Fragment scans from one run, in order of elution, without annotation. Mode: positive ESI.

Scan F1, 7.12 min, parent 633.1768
107.8718(0.21);133.0838(0.28);190.9341(0.21);222.0255(0.24);
223.0609(0.21);268.8991(0.21);320.8672(0.22);335.9649(0.20);
403.8241(0.19);410.6549(0.19);432.1042(0.21);470.4349(0.23);
481.1202(0.20);498.1521(0.42);500.1244(0.23);501.1388(0.24);
515.1687(0.22);518.1255(0.27);522.1304(0.20);529.0416(0.22);
531.1469(0.23);558.1445(0.30);573.1532(0.62);581.3120(0.20);
588.1696(0.23);608.0316(0.19);624.6749(0.51);633.1724(1.00)

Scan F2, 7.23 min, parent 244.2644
78.0343(0.05);82.0744(0.09);91.0570(0.07);115.0535(0.06);
115.9604(0.04);119.0481(0.04);131.0373(0.12);137.0959(0.05);
139.0036(0.05);157.1043(0.05);158.0195(0.03);168.0401(0.07);
174.0917(0.06);185.0989(0.10);198.0775(0.07);201.1069(0.06);
203.0251(0.06);211.9907(0.06);213.0886(0.09);215.0226(0.06);
222.0228(0.08);226.2530(0.12);226.9383(0.03);227.1068(0.04);
229.0326(0.05);244.2632(1.00)

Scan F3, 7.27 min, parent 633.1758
102.0720(0.18);152.0746(0.16);249.1126(0.18);306.9855(0.21);
319.0150(0.23);326.1237(0.16);349.1819(0.15);362.0286(0.16);
394.4142(0.16);416.2005(0.39);418.2014(0.23);432.9001(0.16);
458.7443(0.19);459.3825(0.16);474.9687(0.19);500.1896(0.16);
511.1602(0.19);546.1388(0.25);551.0616(0.17);574.1534(0.20);
581.2400(0.22);590.1694(0.24);599.2570(0.17);602.1106(0.20);
631.1605(0.24);631.2804(0.22);631.3526(0.24);633.1747(1.00)

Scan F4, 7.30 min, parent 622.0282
186.9656(0.03);212.9126(0.02);227.9252(0.03);228.9137(0.04);
229.9259(0.02);243.9417(0.02);246.9179(0.02);269.9373(0.05);
287.9515(0.03);311.9462(0.02);329.9566(0.02);331.9518(0.05);
391.9747(0.02);393.9718(0.05);415.9761(0.02);455.9831(0.03);
476.0049(0.02);477.9873(0.04);499.1477(0.05);500.1547(0.05);
501.1535(0.03);540.0049(0.12);558.0193(0.04);559.1668(0.02);
560.1644(0.03);618.1841(0.04);619.1846(0.06);622.0289(1.00)

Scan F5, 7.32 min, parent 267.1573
80.9457(0.10);81.0721(0.15);91.0533(0.15);100.0747(0.20);
113.9643(0.18);135.1177(0.20);145.0501(0.16);149.0163(0.15);
157.0125(0.22);160.0287(0.10);164.0331(0.10);175.1484(0.12);
184.9515(0.18);185.0112(0.10);195.9720(0.10);202.9938(0.12);
215.1046(0.12);219.8582(0.11);225.0858(0.10);233.1497(0.12);
238.9199(0.13);244.9865(0.11);246.9940(0.07);253.8631(0.10);
267.1607(1.00)

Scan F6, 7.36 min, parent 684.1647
85.0981(0.09);147.9971(0.09);163.0869(0.12);177.1123(0.14);
245.1098(0.10);276.8276(0.12);286.2855(0.12);300.0457(0.10);
302.9802(0.09);342.2307(0.12);486.0880(0.10);488.3437(0.12);
521.1390(0.36);594.1692(0.15);594.7585(0.14);612.1799(0.19);
621.8408(0.09);626.2178(0.10);646.1456(0.19);654.1738(0.18);
655.8734(0.10);656.1622(1.00);657.1676(0.45);658.1953(0.13);
663.3392(0.11);678.3915(0.15);681.0474(0.15);682.4406(0.09)

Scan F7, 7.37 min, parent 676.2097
233.0652(0.05);497.1351(0.06);498.1507(0.21);499.1462(0.05);
500.1398(0.06);555.1596(0.04);557.1616(0.32);558.1714(0.16);
615.2012(0.05);616.1775(1.00);617.1799(0.31);618.1910(0.08);
656.1846(0.08);657.1698(0.06);674.1523(0.06)

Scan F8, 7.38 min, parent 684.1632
171.0972(0.16);177.1223(0.18);196.9002(0.23);214.8839(0.21);
261.1096(0.22);266.1054(0.20);293.0737(0.19);341.1535(0.16);
365.2437(0.18);383.2748(0.20);437.1850(0.18);437.2235(0.16);
438.1920(0.20);486.0607(0.16);515.0445(0.16);516.0309(0.16);
521.1353(0.41);522.1448(0.27);540.1644(0.17);549.1542(0.17);
580.1085(0.17);586.1857(0.17);589.2481(0.17);626.1586(0.20);
646.1451(0.26);656.1691(1.00);657.1771(0.39);673.0858(0.16)

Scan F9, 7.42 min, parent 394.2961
85.0305(0.15);109.1015(0.12);110.1040(0.09);131.9769(0.10);
140.9188(0.10);142.0562(0.10);149.1000(0.09);154.0201(0.10);
233.0856(0.09);244.9623(0.10);250.9953(0.10);252.0925(0.09);
262.8561(0.08);270.2832(0.12);277.1811(0.10);283.9089(0.19);
298.9509(0.09);319.0077(0.09);326.8871(0.10);330.9371(0.10);
342.9482(0.09);351.1827(0.11);355.1426(0.09);357.9977(0.12);
368.4418(0.13);375.2375(0.09);392.0232(0.09);394.2929(1.00)

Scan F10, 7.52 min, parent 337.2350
141.0911(0.19);143.0506(0.10);147.1193(0.10);149.0122(0.12);
154.0786(0.14);181.0854(0.10);210.0951(0.12);212.9349(0.09);
223.0790(0.11);228.0307(0.12);247.1228(0.48);255.0941(0.12);
265.1342(0.23);265.1811(0.12);274.0935(0.20);277.1403(0.10);
292.9266(0.11);293.1269(0.13);294.1302(0.13);296.9289(0.12);
300.0721(0.15);300.1166(0.11);300.2500(0.12);306.2286(0.09);
311.1392(0.11);321.0748(0.16);335.1778(0.09);337.2360(1.00)

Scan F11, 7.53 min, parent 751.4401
184.0625(0.12);187.0295(0.08);196.9367(0.08);209.0746(0.08);
258.8999(0.10);259.0432(0.09);263.9299(0.08);267.8741(0.08);
279.2357(0.08);302.0656(0.09);313.1647(0.09);380.2441(0.11);
437.1934(1.00);438.1937(0.31);455.8153(0.09);492.5202(0.10);
496.1594(0.08);524.6536(0.11);542.1289(0.08);549.1038(0.09);
569.6420(0.08);588.9771(0.08);592.8267(0.09);608.2859(0.11);
629.2891(0.11);714.9185(0.09);732.4438(0.08);738.9022(0.08)

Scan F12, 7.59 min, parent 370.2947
83.0480(0.02);84.9484(0.02);85.0294(0.28);86.0311(0.02);
129.0534(0.06);130.0590(0.02);135.1139(0.02);141.0172(0.02);
144.1003(0.06);147.0645(0.02);174.8778(0.02);175.0341(0.02);
190.9973(0.02);192.8837(0.02);208.0714(0.02);215.0585(0.02);
226.9486(0.02);237.0542(0.02);266.9247(0.02);268.2634(0.03);
268.9525(0.02);305.2293(0.02);311.2300(0.08);330.9782(0.02);
346.9706(0.02);352.8294(0.03);368.1823(0.02);370.2945(1.00)

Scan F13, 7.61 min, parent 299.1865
85.1035(0.12);86.0966(0.16);95.0509(0.10);95.0881(0.34);
97.1040(0.16);106.0895(0.14);109.0621(0.12);115.0743(0.12);
133.9324(0.15);141.0536(0.29);147.1230(0.14);154.9379(0.12);
169.0482(1.00);170.9910(0.10);180.1474(0.13);195.1367(0.11);
204.9321(0.13);209.0450(0.13);234.2332(0.12);239.2371(0.12);
243.1209(0.11);251.1597(0.12);257.0839(0.11);257.9846(0.13);
260.9948(0.10);274.8379(0.10);280.2504(0.22);295.7613(0.13)

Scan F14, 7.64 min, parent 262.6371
125.0013(0.27);132.9581(0.32);147.1164(0.27);154.0238(0.34);
158.0776(0.27);163.1143(0.36);164.0655(0.48);166.0028(0.31);
174.9902(0.30);179.1573(0.38);193.0014(0.17);207.0512(1.00);
207.1737(0.12);225.0296(0.31);231.9765(0.41);244.9836(0.23);
260.9478(0.42);261.1277(0.26)

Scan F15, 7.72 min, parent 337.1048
106.0439(0.05);109.0300(0.08);119.0868(0.07);162.9433(0.10);
204.1372(0.08);218.8651(0.07);229.1231(0.07);237.0867(0.08);
243.0513(0.06);250.1770(0.13);253.1002(0.06);261.1823(0.07);
277.1394(0.07);279.1986(0.08);287.0288(0.10);287.9355(0.04);
292.7562(0.05);300.9298(0.04);301.2196(0.08);318.0233(0.08);
320.9406(0.05);326.0487(0.07);335.1913(0.09);335.2248(0.13);
337.1065(1.00)

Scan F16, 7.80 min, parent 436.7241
95.0855(0.59);99.0827(1.00);100.9397(0.45);104.1052(0.81);
133.0859(0.44);136.9192(0.47);142.9497(0.94);162.9444(0.60);
163.0692(0.44);171.0335(0.48);172.0539(0.78);173.1499(0.63);
175.1477(0.59);184.0728(0.44);188.0777(0.53);203.1333(0.47);
219.0068(0.48);240.0978(0.56);270.9882(0.45);291.1447(0.82);
293.2052(0.52);298.3082(0.58);327.1450(0.85);343.1663(0.49);
349.1325(0.63);350.1255(0.71);419.1383(0.47);430.1500(0.55)

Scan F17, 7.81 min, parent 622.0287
142.0177(0.01);185.9596(0.01);229.9197(0.02);232.9208(0.01);
245.9343(0.04);248.9183(0.02);267.9376(0.01);269.9348(0.02);
285.9496(0.02);288.9359(0.01);290.9276(0.02);292.1078(0.01);
311.9460(0.02);327.1664(0.02);327.9525(0.02);351.9578(0.02);
371.9644(0.03);391.9729(0.03);393.9673(0.06);455.8582(0.02);
455.9847(0.03);457.9786(0.02);477.9857(0.04);496.0001(0.02);
540.0062(0.11);564.3063(0.02);619.2795(0.03);622.0294(1.00)

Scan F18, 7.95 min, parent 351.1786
91.9691(0.12);117.0833(0.08);136.9327(0.19);137.1283(0.12);
145.0963(0.11);156.9850(0.08);173.0652(0.12);188.0132(0.10);
191.0184(0.08);209.1029(0.08);215.0602(0.08);240.9314(0.10);
253.0428(0.10);257.0345(0.08);263.1048(0.10);264.9426(0.10);
271.1512(0.12);273.0529(0.07);284.8990(0.10);285.0797(0.07);
291.0237(0.08);292.9709(0.08);310.9866(0.10);331.2979(0.15);
335.1401(0.09);349.1592(0.09);349.2064(0.33);351.1832(1.00)

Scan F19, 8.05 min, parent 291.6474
86.0980(0.47);95.0850(0.11);104.1081(0.37);118.9219(0.36);
124.9998(0.47);132.9965(0.11);136.9315(0.27);139.0318(0.11);
162.9529(0.21);167.0477(0.19);180.9584(0.24);184.0753(0.52);
185.0795(0.14);192.9567(0.16);198.9642(0.16);209.1171(0.11);
210.0869(0.15);223.0648(0.14);240.1006(1.00);242.1009(0.12);
246.9902(0.13);251.0027(0.13);253.1093(0.15);255.1294(0.13);
262.1132(0.11);268.1005(0.14);273.0034(0.13);283.1396(0.26)

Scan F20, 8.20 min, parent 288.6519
83.0835(0.21);86.0987(0.42);94.0728(0.16);95.0867(0.21);
96.0899(0.13);112.9885(0.22);125.0024(0.27);125.0966(0.13);
136.9305(0.35);152.9049(0.14);159.8719(0.13);171.0153(0.14);
184.0744(1.00);188.9249(0.12);198.9720(0.22);210.9072(0.13);
213.8806(0.14);231.2199(0.14);239.1203(0.14);240.0990(0.85);
256.0035(0.23);272.9764(0.14);274.0103(0.14);275.3094(0.13);
277.1482(0.19);279.1357(0.16);280.0966(0.13);286.1590(0.12)

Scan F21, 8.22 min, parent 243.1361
83.0875(0.09);112.9636(0.05);155.1100(0.12);186.0667(0.06);
213.1264(0.11);215.0190(0.10);225.1635(0.06);243.1353(1.00)

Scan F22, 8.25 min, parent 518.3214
86.0971(0.14);104.1073(0.50);125.0009(0.18);146.9819(0.23);
184.0744(1.00);185.0753(0.07);313.2753(0.24);314.2774(0.05);
459.2484(0.22);460.2480(0.04);515.3134(0.21);515.8120(0.21);
518.3210(0.73)

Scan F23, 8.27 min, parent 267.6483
98.9864(0.44);109.0979(0.16);116.9879(0.15);121.1076(0.12);
123.0817(0.10);125.0014(0.25);131.0019(0.12);133.0997(0.12);
135.1250(0.15);136.9322(0.16);149.1540(0.13);162.9471(0.25);
166.0675(0.16);171.0521(0.13);173.0692(0.13);178.0486(0.13);
184.0739(0.86);188.8793(0.12);191.1809(0.32);194.1349(0.10);
208.0112(0.12);209.1913(0.19);210.0907(0.18);220.9986(0.11);
229.1095(0.17);233.1111(0.12);240.1012(1.00);266.1342(0.13)

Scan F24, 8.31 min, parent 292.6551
95.0845(0.22);104.1083(0.36);110.9767(0.21);125.0009(0.51);
131.0001(0.17);136.0130(0.15);136.9343(0.27);143.0190(0.13);
147.1156(0.14);158.0411(0.21);159.9290(0.18);161.9624(0.16);
171.0110(0.13);184.0754(1.00);189.0459(0.14);210.9673(0.22);
216.9833(0.15);240.1005(0.46);241.1067(0.18);254.1143(0.15);
254.9945(0.14);255.7976(0.15);263.0965(0.14);269.9849(0.15);
275.1918(0.14);275.2235(0.15);284.1487(0.17);291.1224(0.17)

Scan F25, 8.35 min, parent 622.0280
104.1090(0.05);125.9948(0.03);131.0945(0.02);133.1026(0.03);
165.9442(0.03);182.9689(0.04);184.0741(0.04);196.1380(0.02);
212.9283(0.03);227.9271(0.03);245.9355(0.03);250.9169(0.05);
267.9418(0.03);271.1012(0.03);274.9356(0.02);331.9525(0.03);
335.0725(0.02);361.2689(0.02);363.2869(0.12);393.9706(0.05);
415.9654(0.03);455.9833(0.04);456.9847(0.02);475.9911(0.02);
477.9972(0.04);540.0047(0.08);559.0184(0.02);622.0298(1.00)

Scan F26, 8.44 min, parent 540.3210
81.0714(0.05);86.0972(0.08);104.1086(0.54);105.1099(0.05);
124.9993(0.10);136.9358(0.04);146.9823(0.10);162.9462(0.08);
166.0619(0.07);184.0730(0.43);210.9716(0.04);313.2723(0.07);
339.2936(0.12);340.2911(0.04);357.6621(0.04);363.2324(0.04);
449.2028(0.03);478.3365(0.07);483.2412(0.05);496.3360(0.05);
498.4963(0.08);499.2100(0.07);511.2966(0.04);512.0285(0.04);
528.3519(0.04);537.3094(0.04);538.3666(0.04);540.3206(1.00)

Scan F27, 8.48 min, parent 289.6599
86.1008(0.19);97.1011(0.11);104.1058(0.23);112.9917(0.20);
118.9221(0.27);124.9993(0.22);134.8970(0.12);140.1208(0.12);
143.0904(0.09);161.0275(0.11);162.9459(0.30);170.0235(0.10);
170.9185(0.09);184.0720(1.00);210.9661(0.13);234.0869(0.09);
237.2245(0.13);240.1013(0.65);241.1054(0.09);247.2408(0.15);
255.9997(0.20);268.0588(0.10);268.1517(0.22);276.8772(0.09);
277.1529(0.61);278.1540(0.12);280.1347(0.10);286.1615(0.36)

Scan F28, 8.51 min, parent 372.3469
102.0973(0.03);111.0455(0.06);113.0605(0.02);129.0583(0.05);
129.0927(0.49);130.1037(0.03);174.8715(0.03);202.9266(0.03);
236.0995(0.04);237.1848(0.03);237.9525(0.04);244.8707(0.03);
256.1559(0.02);270.2790(0.37);271.2766(0.03);275.9501(0.04);
284.2287(0.04);286.0082(0.03);288.2853(0.04);299.8760(0.02);
309.1042(0.03);330.9638(0.03);331.1488(0.03);353.0756(0.03);
370.3271(0.02);372.3468(1.00)

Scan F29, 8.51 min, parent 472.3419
81.0720(0.04);82.0761(0.04);93.0720(0.04);105.0698(0.03);
111.0838(0.03);115.9218(0.04);119.0887(0.05);121.1003(0.07);
135.0796(0.06);136.9384(0.04);171.0156(0.03);179.0157(0.03);
179.9760(0.04);183.0866(0.03);185.1269(0.04);216.1553(0.03);
241.9801(0.03);266.2814(0.03);306.1007(0.03);309.7522(0.03);
327.1247(0.05);332.9769(0.04);357.2446(0.03);398.1601(0.04);
413.2537(0.03);440.2527(0.05);470.3265(0.15);472.3420(1.00)

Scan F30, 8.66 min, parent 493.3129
86.0980(0.08);104.1074(0.27);125.0008(0.11);166.0720(0.03);
184.0735(0.73);185.0795(0.03);258.1084(0.04);478.3289(0.09);
491.2217(0.03);493.3136(1.00)

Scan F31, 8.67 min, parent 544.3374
86.0982(0.08);101.0590(0.04);104.1075(0.45);124.9989(0.06);
146.9859(0.07);184.0739(1.00);185.0824(0.08);266.9536(0.04);
337.1958(0.05);340.8595(0.04);480.2871(0.05);485.2608(0.27);
486.2607(0.12);487.2760(0.05);498.4958(0.12);507.4994(0.06);
541.3243(0.11);541.8318(0.06);542.3471(0.04);544.3365(0.55)

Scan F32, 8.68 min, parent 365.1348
97.1021(0.08);117.0719(0.16);141.0372(0.08);142.9827(0.10);
145.0598(0.05);162.9535(0.06);163.0775(0.07);165.0048(0.13);
205.1159(0.06);216.9133(0.06);221.8556(0.09);226.1670(0.07);
236.1099(0.07);257.1682(0.08);260.9678(0.11);280.7841(0.06);
287.1324(0.07);291.0778(0.07);292.1734(0.10);309.0811(0.09);
313.0605(0.06);320.0707(0.08);320.1284(0.09);342.8950(0.06);
349.2760(0.07);352.8618(0.06);363.2724(0.10);365.1359(1.00)

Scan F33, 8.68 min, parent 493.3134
86.0980(0.07);104.1086(0.11);125.0005(0.14);166.0625(0.04);
184.0740(1.00);185.0765(0.04);313.2704(0.07);493.3115(0.33)

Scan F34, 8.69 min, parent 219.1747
105.0348(0.05);130.9987(0.07);131.0780(0.05);133.1020(0.06);
134.0626(0.09);135.1192(0.04);146.0423(0.08);147.1129(0.05);
149.1350(0.09);152.9475(0.05);152.9892(0.07);153.9352(0.05);
155.1849(0.03);160.0272(0.04);161.0486(0.06);161.1280(0.05);
163.1128(0.09);171.0214(0.07);173.0991(0.03);176.9564(0.05);
176.9851(0.06);201.1661(0.08);203.1411(0.05);204.1445(0.06);
212.9950(0.05);219.1738(1.00)

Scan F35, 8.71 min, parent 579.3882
95.0850(0.22);103.0778(0.14);130.0765(0.10);141.0174(0.16);
147.1166(0.22);159.0291(0.10);166.0560(0.11);175.1462(0.13);
177.0276(0.13);184.0743(0.41);187.1497(0.12);199.1465(0.12);
205.1550(0.20);205.1910(0.10);241.1940(0.17);255.2208(0.11);
256.2107(0.12);257.2351(0.15);259.2040(0.20);259.2425(0.14);
271.2444(0.13);367.3351(0.83);368.3417(0.37);385.3450(1.00);
386.3516(0.41);436.7665(0.10);452.9264(0.10);577.3234(0.17)

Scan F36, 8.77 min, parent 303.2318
81.0703(0.84);91.0540(0.78);95.0860(0.54);106.0744(0.83);
107.0870(0.52);119.0862(0.97);133.1027(0.50);155.0833(0.39);
159.1184(0.39);162.1018(0.45);163.1473(1.00);180.9565(0.70);
184.0744(0.59);185.0752(0.41);187.1462(0.39);189.1646(0.71);
196.9350(0.48);201.1267(0.50);201.1652(0.47);202.1308(0.40);
206.9466(0.40);237.9949(0.81);256.0050(0.45);263.1356(0.58);
272.1188(0.42);281.1424(0.64);300.0261(0.41);301.1336(0.40)

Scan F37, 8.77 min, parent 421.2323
123.0810(0.11);139.0309(0.10);146.9803(0.10);171.0248(0.11);
179.1042(0.11);184.0757(0.17);191.0686(0.10);198.9752(0.09);
283.7870(0.10);287.2027(0.12);301.1519(0.12);311.1495(0.09);
319.8271(0.12);325.2049(0.09);348.0974(0.09);360.0769(0.09);
365.2292(0.16);371.0860(0.09);371.2450(0.09);394.3010(0.09);
401.2491(0.11);401.6610(0.14);416.0054(0.09);418.9161(0.13);
419.1785(0.44);419.2351(0.18);419.2789(0.11);421.2351(1.00)

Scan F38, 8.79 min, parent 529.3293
86.0986(0.28);87.1022(0.11);99.0768(0.11);104.1087(0.93);
111.1184(0.09);116.0768(0.16);145.1251(0.10);146.9833(0.09);
167.1161(0.09);188.0238(0.08);204.0491(0.11);222.7565(0.09);
235.0117(0.10);235.1544(0.12);271.2592(0.16);288.9016(0.08);
291.7924(0.11);327.2914(0.16);420.9879(0.09);421.1901(0.09);
429.2454(0.12);471.2843(0.22);472.2808(0.10);473.2609(1.00);
474.2701(0.17);485.2586(0.13);492.3415(0.14);511.6199(0.09)

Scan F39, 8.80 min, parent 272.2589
80.9477(0.07);86.0991(0.19);95.0843(0.07);104.1075(0.11);
111.0485(0.09);113.0615(0.07);113.1347(0.07);127.9790(0.08);
130.0928(0.08);131.0013(0.08);139.0076(0.07);157.0163(0.07);
161.1289(0.07);162.9444(0.05);165.0868(0.06);180.0634(0.08);
203.0258(0.05);210.1030(0.06);213.1174(0.08);228.9809(0.12);
231.0747(0.06);233.0903(0.05);233.8388(0.09);244.0226(0.08);
244.2595(0.16);254.2484(0.07);255.1583(0.09);272.2580(1.00)

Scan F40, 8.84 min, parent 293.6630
86.0970(0.30);94.0720(0.56);104.1057(0.66);111.0870(0.33);
112.9908(0.48);124.9827(0.32);130.0248(0.37);133.0973(0.34);
136.9337(0.30);151.1087(0.38);153.0976(0.44);154.9433(0.34);
162.9484(0.32);184.0742(1.00);185.0405(0.41);190.9605(0.40);
212.8288(0.30);222.9227(0.44);229.1086(0.30);231.2034(0.34);
248.0767(0.35);249.1430(0.30);255.9993(0.46);263.1685(0.40);
274.1698(0.90);277.1046(0.33);277.2123(0.92);284.1580(0.75)

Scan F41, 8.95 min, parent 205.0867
95.0876(0.10);98.9868(0.06);115.9619(0.05);146.9064(0.12);
148.0876(0.10);149.0224(1.00);150.0240(0.14);150.9712(0.05);
151.0314(0.08);151.1116(0.09);163.0964(0.09);164.9844(0.09);
167.0348(0.10);187.0035(0.10);187.1028(0.09);191.1438(0.11);
192.9577(0.08);197.0205(0.10)

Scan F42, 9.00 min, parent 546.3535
83.0862(0.05);85.1026(0.02);86.0984(0.14);95.0861(0.02);
104.1065(0.11);121.1025(0.02);125.0011(0.04);146.9820(0.42);
147.9875(0.02);159.1396(0.02);162.9467(0.08);180.9579(0.03);
181.0250(0.04);184.0743(0.10);240.1001(0.07);341.3050(0.25);
342.3110(0.07);373.1866(0.02);487.2793(0.25);488.2833(0.06);
506.2906(0.03);506.3620(0.02);513.8073(0.02);543.3420(0.26);
543.8450(0.26);544.3479(0.13);544.8372(0.02);546.3522(1.00)

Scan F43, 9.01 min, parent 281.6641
83.0869(0.06);86.0971(0.23);94.0756(0.05);112.9931(0.07);
118.9205(0.08);125.0017(0.16);136.9322(0.16);149.0231(0.05);
150.0328(0.06);154.9429(0.06);162.9449(0.08);175.1482(0.04);
180.9610(0.12);181.0273(0.09);184.0744(0.46);185.0860(0.04);
198.9656(0.07);240.0996(1.00);241.1049(0.09);247.2457(0.06);
274.1729(0.04)

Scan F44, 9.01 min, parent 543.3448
85.1028(0.03);86.0972(0.13);104.1066(0.10);109.1014(0.02);
146.9828(0.40);162.9465(0.08);180.9593(0.04);181.0259(0.03);
184.0746(0.07);191.1315(0.02);203.0518(0.02);240.1014(0.19);
241.1059(0.05);260.9267(0.02);267.2657(0.02);278.9356(0.02);
285.2766(0.04);286.9454(0.02);316.9535(0.02);341.2372(0.03);
341.3046(0.44);342.3127(0.08);477.2206(0.02);487.2822(0.37);
488.2796(0.07);513.8096(0.06);514.3058(0.04);543.3430(1.00)

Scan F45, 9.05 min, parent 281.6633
81.0729(0.11);86.0974(0.28);110.9762(0.07);113.9953(0.07);
118.9209(0.13);118.9460(0.11);121.1037(0.07);125.0027(0.16);
131.0025(0.10);139.0356(0.10);154.9418(0.08);162.9464(0.07);
165.0961(0.10);166.0619(0.14);167.0447(0.19);178.0533(0.11);
181.0492(0.07);184.0754(0.52);185.0748(0.08);221.1340(0.08);
225.1048(0.08);233.0790(0.07);239.0257(0.09);240.1001(1.00);
245.0777(0.11);254.0829(0.07);270.9411(0.08);280.1490(0.10)

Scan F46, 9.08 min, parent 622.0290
86.1012(0.03);89.0586(0.03);184.0735(0.14);200.1209(0.03);
227.9254(0.04);228.9089(0.05);232.9212(0.03);246.9210(0.03);
250.9114(0.03);265.0106(0.03);267.9430(0.02);269.9363(0.02);
283.0206(0.06);329.9652(0.04);341.3047(0.06);342.3079(0.04);
373.9580(0.03);443.2501(0.05);455.9845(0.03);461.2636(0.04);
475.9980(0.04);477.9836(0.05);530.2921(0.05);540.0007(0.16);
557.0219(0.03);558.0264(0.02);620.3707(0.06);622.0275(1.00)

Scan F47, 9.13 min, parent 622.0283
104.1075(0.04);125.9883(0.03);133.0834(0.04);177.1129(0.03);
184.0731(0.05);225.9315(0.02);227.9294(0.03);245.9356(0.03);
246.9238(0.02);250.9124(0.02);265.0105(0.04);283.0187(0.05);
289.9418(0.04);309.2788(0.03);319.2258(0.02);331.9518(0.03);
341.3068(0.07);342.3037(0.04);393.9759(0.03);443.2540(0.07);
461.2565(0.03);475.9867(0.03);477.9854(0.04);540.0112(0.08);
619.3872(0.03);620.3657(0.04);620.3920(0.04);622.0286(1.00)

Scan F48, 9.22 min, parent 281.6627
85.1044(0.14);86.0958(0.10);95.0829(0.11);104.1085(0.58);
109.0991(0.28);112.9918(0.49);118.9217(0.14);121.0998(0.10);
125.0034(0.31);130.9997(0.15);135.1170(0.20);136.9299(0.15);
150.0307(0.17);158.0374(0.32);162.9518(0.26);166.0618(0.09);
167.0465(0.13);168.1407(0.11);179.0539(0.09);180.9585(0.09);
184.0728(1.00);192.9568(0.09);210.9831(0.09);213.1343(0.09);
240.0365(0.11);240.1007(0.19);258.0378(0.09);265.2487(0.12)

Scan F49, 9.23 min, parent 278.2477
81.0739(0.34);83.0882(0.18);86.0633(0.17);93.0699(0.17);
95.0856(0.36);109.0977(0.16);125.0623(0.15);135.1151(0.18);
137.0916(0.16);137.1325(0.27);140.1055(0.15);142.0455(0.14);
147.1165(0.24);156.1411(0.30);158.1475(0.22);159.1219(0.15);
161.1356(0.30);163.1455(0.16);165.1265(0.18);166.1693(0.15);
167.1417(0.17);177.1055(0.15);235.1718(0.20);243.2122(0.36);
244.2166(0.18);261.2304(0.31);262.2226(0.16);278.2491(1.00)

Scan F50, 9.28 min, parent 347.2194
80.9478(0.09);81.0707(0.09);93.0720(0.05);95.0148(0.13);
123.0793(0.08);130.0843(0.06);162.9501(0.12);163.0241(0.07);
165.1313(0.08);179.1433(0.45);180.1465(0.12);180.9630(0.16);
184.0741(0.10);186.1422(0.06);188.1109(0.09);191.1755(0.06);
222.1492(0.09);245.1514(0.07);261.1861(0.09);263.0316(0.07);
305.2461(0.08);317.1790(0.11);317.8356(0.09);328.2837(0.07);
333.3008(0.07);336.8951(0.09);345.2313(0.06);347.2193(1.00)

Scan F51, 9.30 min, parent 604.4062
133.0874(0.18);139.1059(0.06);145.1099(0.06);147.0800(0.07);
175.1421(0.06);179.1061(0.06);184.0705(0.07);193.1225(0.06);
233.1876(0.15);244.1483(0.06);254.2482(0.07);277.1393(0.06);
277.2183(0.17);283.1144(0.06);283.2654(0.06);311.1458(0.06);
341.3078(0.41);342.3103(0.21);348.2154(0.07);361.8637(0.06);
421.2714(0.11);422.2705(0.07);487.2782(0.14);559.3827(0.12);
566.3441(0.06);601.3118(0.14);602.0424(0.11);604.4068(1.00)

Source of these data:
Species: Mus musculus
MS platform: maXis 4G
Preparation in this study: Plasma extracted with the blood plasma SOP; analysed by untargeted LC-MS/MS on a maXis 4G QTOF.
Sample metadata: group: germ-free mouse
Dataset: Nobel twin study blood plasma
